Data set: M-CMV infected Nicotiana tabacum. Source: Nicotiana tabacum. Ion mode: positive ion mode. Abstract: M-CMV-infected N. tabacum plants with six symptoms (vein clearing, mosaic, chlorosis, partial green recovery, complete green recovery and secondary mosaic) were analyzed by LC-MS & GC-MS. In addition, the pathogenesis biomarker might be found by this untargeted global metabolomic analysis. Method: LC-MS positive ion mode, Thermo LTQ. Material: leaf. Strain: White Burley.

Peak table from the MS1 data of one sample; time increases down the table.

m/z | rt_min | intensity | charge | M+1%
419.4 | 2.99 | 1.3e4 | - | -
580.5 | 3.00 | 5.1e4 | 1 | 27
253.2 | 3.00 | 2.4e4 | - | -
351.3 | 3.00 | 2.1e4 | - | -
509.4 | 3.00 | 1.4e4 | - | -
280.1 | 3.01 | 7.3e4 | - | -
346.2 | 3.01 | 4.4e4 | - | -
389.4 | 3.01 | 2.6e4 | - | -
211.2 | 3.01 | 1.8e4 | - | -
810.8 | 3.01 | 1.6e4 | 1 | 47
403.2 | 3.01 | 1.4e4 | - | -
166.1 | 3.01 | 5.9e4 | - | -
409.4 | 3.01 | 5.4e4 | 1 | 29
188.1 | 3.01 | 3.7e4 | - | -
263.0 | 3.01 | 2.6e4 | 1 | 25
404.0 | 3.01 | 2.3e4 | 1 | 34
207.2 | 3.01 | 2.1e4 | - | -
714.6 | 3.01 | 2.0e4 | 1 | 48
434.3 | 3.01 | 2.0e4 | - | -
262.2 | 3.01 | 1.6e4 | - | -
330.2 | 3.01 | 1.3e4 | - | -
464.2 | 3.02 | 5.2e4 | 1 | 28
469.4 | 3.02 | 2.4e4 | - | -
762.6 | 3.02 | 1.6e4 | - | -
440.7 | 3.02 | 1.4e4 | - | -
462.2 | 3.02 | 1.4e4 | - | -
219.2 | 3.03 | 6.0e4 | - | -
415.1 | 3.03 | 2.8e4 | - | -
564.5 | 3.03 | 2.5e4 | - | -
313.2 | 3.03 | 2.1e4 | - | -
220.2 | 3.03 | 1.7e4 | - | -
416.2 | 3.03 | 1.5e4 | - | -
384.3 | 3.03 | 1.3e4 | - | -
519.2 | 3.03 | 6.1e4 | 1 | 33
218.1 | 3.03 | 6.1e4 | - | -
414.1 | 3.03 | 3.4e4 | - | -
142.1 | 3.03 | 3.0e4 | - | -
559.4 | 3.03 | 2.5e4 | 1 | 39
413.1 | 3.03 | 2.3e4 | - | -
213.0 | 3.03 | 2.2e4 | - | -
505.4 | 3.03 | 1.9e4 | 1 | 39
553.5 | 3.03 | 1.3e4 | - | -
443.4 | 3.04 | 2.4e4 | - | -
209.2 | 3.05 | 4.5e4 | - | -
195.2 | 3.05 | 4.5e4 | - | -
318.3 | 3.05 | 4.5e4 | 1 | 29
405.5 | 3.05 | 4.1e4 | - | -
809.7 | 3.05 | 3.4e4 | - | -
496.3 | 3.05 | 3.0e4 | 1 | 52
252.2 | 3.05 | 2.5e4 | - | -
569.3 | 3.05 | 2.0e4 | 1 | 31
454.5 | 3.05 | 1.7e4 | - | -
227.2 | 3.05 | 1.6e4 | - | -
307.3 | 3.05 | 1.6e4 | - | -
462.6 | 3.05 | 1.3e4 | - | -
225.2 | 3.06 | 1.8e4 | - | -
736.9 | 3.06 | 1.6e4 | - | -
841.7 | 3.06 | 1.6e4 | - | -
586.3 | 3.06 | 1.4e4 | 1 | 54
389.1 | 3.06 | 1.3e4 | - | -
300.2 | 3.06 | 1.4e4 | - | -
668.9 | 3.07 | 3.2e4 | - | -
182.1 | 3.08 | 6.4e4 | - | -
256.2 | 3.08 | 5.5e4 | - | -
768.2 | 3.08 | 4.0e4 | - | -
736.0 | 3.08 | 3.3e4 | - | -
138.1 | 3.08 | 2.0e4 | - | -
144.1 | 3.08 | 1.5e4 | - | -
375.3 | 3.08 | 6.4e4 | 1 | 23
162.1 | 3.08 | 5.5e4 | - | -
369.5 | 3.08 | 3.7e4 | - | -
429.1 | 3.10 | 1.8e4 | - | -
301.3 | 3.11 | 2.9e4 | - | -
582.5 | 3.11 | 2.3e4 | 1 | 48
315.3 | 3.11 | 2.0e4 | - | -
566.3 | 3.11 | 1.6e4 | - | -
218.1 | 3.11 | 7.4e4 | - | -
437.4 | 3.11 | 3.6e4 | 1 | 45
442.2 | 3.11 | 1.6e4 | - | -
290.1 | 3.11 | 1.5e4 | - | -
479.1 | 3.11 | 1.4e4 | - | -
533.0 | 3.11 | 1.3e4 | - | -
266.1 | 3.12 | 6.8e4 | - | -
223.2 | 3.12 | 1.7e4 | - | -
440.8 | 3.12 | 1.6e4 | - | -
436.5 | 3.12 | 1.6e4 | - | -
430.3 | 3.13 | 1.6e4 | - | -
271.2 | 3.13 | 1.5e4 | - | -
564.5 | 3.13 | 1.3e4 | - | -
423.3 | 3.14 | 4.4e4 | 1 | 25
346.4 | 3.14 | 2.7e4 | - | -
347.5 | 3.14 | 2.4e4 | - | -
748.4 | 3.14 | 2.3e4 | - | -
489.3 | 3.14 | 1.5e4 | - | -
462.6 | 3.14 | 1.3e4 | - | -
552.5 | 3.15 | 4.2e4 | 1 | 49
559.3 | 3.16 | 7.4e4 | 1 | 32
390.3 | 3.16 | 4.3e4 | - | -
257.3 | 3.16 | 2.9e4 | - | -
519.3 | 3.16 | 2.3e4 | - | -
